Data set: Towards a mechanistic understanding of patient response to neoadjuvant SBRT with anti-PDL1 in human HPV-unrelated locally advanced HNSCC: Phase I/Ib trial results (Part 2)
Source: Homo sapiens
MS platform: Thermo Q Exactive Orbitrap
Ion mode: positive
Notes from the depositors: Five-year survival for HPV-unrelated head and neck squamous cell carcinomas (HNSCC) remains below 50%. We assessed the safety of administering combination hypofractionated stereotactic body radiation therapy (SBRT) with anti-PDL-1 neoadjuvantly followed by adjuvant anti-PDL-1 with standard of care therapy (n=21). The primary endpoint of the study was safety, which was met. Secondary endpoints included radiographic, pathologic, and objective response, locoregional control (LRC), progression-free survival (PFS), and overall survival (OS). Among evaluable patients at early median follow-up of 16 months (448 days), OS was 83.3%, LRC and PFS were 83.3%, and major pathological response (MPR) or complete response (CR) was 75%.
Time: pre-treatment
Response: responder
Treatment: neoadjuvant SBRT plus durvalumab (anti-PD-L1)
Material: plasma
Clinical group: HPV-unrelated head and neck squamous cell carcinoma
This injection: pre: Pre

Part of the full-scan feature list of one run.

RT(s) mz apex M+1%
234 112.516 1.7e5 -
234 67.996 1.2e5 -
234 233.138 9.6e4 -
234 244.000 7.0e4 -
235 244.997 1.0e5 -
235 153.138 9.2e4 -
235 197.980 6.2e4 -
235 241.883 3.4e5 -
235 280.915 3.4e5 -
235 202.973 1.8e5 -
235 96.515 1.4e5 -
235 89.002 1.3e5 -
235 113.020 8.4e4 -
235 168.995 8.1e4 -
235 343.851 7.7e4 -
235 334.911 6.9e4 -
235 241.001 3.4e5 -
235 119.523 3.2e5 -
235 102.128 2.6e5 -
235 186.987 2.6e5 -
235 142.991 2.0e5 -
235 102.066 1.8e5 -
235 92.006 8.5e4 -
235 108.523 7.9e4 -
236 73.532 1.4e5 -
236 487.963 1.3e5 -
236 166.999 1.2e5 -
236 153.948 1.0e5 -
236 178.009 9.9e4 -
236 121.023 9.7e4 -
236 228.013 9.2e4 -
236 217.985 8.8e4 -
236 484.964 8.3e4 -
236 407.249 7.6e4 -
236 196.993 2.4e5 -
236 311.856 1.7e5 -
236 193.977 1.6e5 -
236 191.982 1.4e5 -
236 323.882 1.3e5 -
236 341.853 1.1e5 -
236 303.883 1.1e5 -
236 145.954 1.0e5 -
236 378.041 7.2e4 -
236 92.037 6.2e4 -
236 90.005 2.9e5 -
236 321.884 2.9e5 -
236 101.509 1.4e5 -
236 161.995 1.1e5 -
236 100.932 9.5e4 -
237 175.492 3.3e5 -
237 131.035 3.1e5 -
237 182.022 3.0e5 -
237 188.978 2.9e5 -
237 197.037 2.8e5 -
237 316.891 2.4e5 -
237 105.520 2.2e5 -
237 326.920 2.2e5 -
237 287.979 2.1e5 -
237 149.953 2.1e5 -
237 125.972 1.9e5 -
237 247.943 1.9e5 -
237 142.959 1.6e5 -
237 89.011 1.5e5 -
237 290.886 1.5e5 -
237 103.955 1.4e5 -
237 312.853 1.4e5 -
237 133.930 1.3e5 -
237 142.967 1.2e5 -
237 195.087 1.2e5 -
237 184.933 1.1e5 -
237 173.953 9.1e4 -
237 526.007 8.3e4 -
237 133.927 3.3e5 -
237 129.959 2.8e5 -
237 161.494 2.5e5 -
237 147.970 2.5e5 -
237 142.984 2.2e5 -
237 87.004 2.2e5 -
237 298.829 1.3e5 -
237 137.037 1.3e5 -
237 311.970 1.3e5 -
237 178.026 1.1e5 -
237 317.889 1.1e5 -
237 339.855 9.7e4 -
237 354.012 8.4e4 -
237 117.529 8.1e4 -
237 219.981 7.0e4 -
237 99.514 2.1e5 -
237 79.498 1.8e5 -
237 133.033 1.7e5 -
237 277.859 1.4e5 -
237 326.880 1.0e5 -
237 313.853 1.0e5 -
237 231.993 9.3e4 -
237 112.522 8.8e4 -
237 300.826 8.7e4 -
237 191.962 8.2e4 -
237 120.025 2.8e5 -
237 159.989 1.8e5 -
237 322.883 1.4e5 -
237 242.022 1.0e5 -
238 181.996 9.8e4 -
238 151.996 1.2e5 -
238 95.973 1.0e5 -
238 129.934 6.3e4 -
239 114.961 8.8e4 -
239 286.891 6.4e4 -
239 330.915 3.0e5 -
239 193.504 2.8e5 -
239 168.484 2.5e5 -
239 197.001 2.1e5 -
239 169.006 2.1e5 -
239 190.967 2.1e5 -
239 329.918 1.8e5 -
239 212.011 1.4e5 -
239 327.918 1.3e5 -
239 490.997 1.3e5 -
239 219.499 1.2e5 -
239 326.937 1.1e5 -
239 311.970 1.1e5 -
239 108.015 1.0e5 -
239 202.016 9.3e4 -
239 275.938 9.0e4 -
239 197.013 8.2e4 -
239 69.495 7.6e4 -
240 107.517 3.4e5 -
240 234.956 3.1e5 -
240 299.912 3.0e5 -
240 166.004 3.0e5 -
240 140.962 1.7e5 -
240 201.991 1.7e5 -
240 150.988 1.6e5 -
240 276.896 1.5e5 -
240 184.018 1.4e5 -
240 117.024 1.4e5 -
240 223.014 1.3e5 -
240 112.956 1.2e5 -
240 325.860 1.1e5 -
240 195.024 1.0e5 -
240 108.961 9.9e4 -
240 313.853 9.6e4 -
240 336.909 9.1e4 -
240 209.025 8.9e4 -
240 212.991 8.0e4 -
240 134.530 7.8e4 -
240 125.038 7.8e4 -
240 220.040 7.7e4 -
240 124.041 7.3e4 -
240 131.023 7.1e4 -
240 235.092 7.0e4 -
240 329.006 6.2e4 -
240 151.999 5.7e4 -
240 131.035 3.2e5 -
240 145.985 2.1e5 -
240 313.928 1.5e5 -
240 151.980 6.9e4 -
240 126.955 2.4e5 -
240 129.536 2.3e5 -
240 202.509 1.4e5 -
240 296.860 1.2e5 -
240 341.853 1.2e5 -
240 332.910 1.1e5 -
240 89.002 1.1e5 -
240 152.489 9.6e4 -
240 153.138 7.1e4 -
240 243.497 7.0e4 -
240 484.980 6.7e4 -
240 180.007 6.2e4 -
241 188.512 1.8e5 -
241 127.972 1.7e5 -
241 442.970 1.5e5 -
241 77.001 1.1e5 -
241 170.985 1.0e5 -
241 289.889 9.8e4 -
241 179.506 9.4e4 -
241 303.900 9.3e4 -
241 404.816 8.0e4 -
241 326.880 7.6e4 -
241 105.016 7.5e4 -
241 169.002 1.6e5 -
241 175.511 1.5e5 -
241 73.532 1.4e5 -
241 235.973 1.2e5 -
241 165.994 1.1e5 -
241 94.547 9.9e4 -
241 525.008 8.7e4 -
241 187.984 7.0e4 -
241 96.972 6.2e4 -
241 138.480 2.7e5 -
241 193.989 2.1e5 -
241 102.066 1.0e5 -
241 138.495 9.4e4 -
241 251.928 6.3e4 -
241 170.977 6.2e4 -
242 102.509 2.5e5 -
242 92.006 6.4e4 -
242 98.016 2.0e5 -
242 113.007 1.3e5 -
242 258.886 6.8e4 -
242 153.948 6.5e4 -
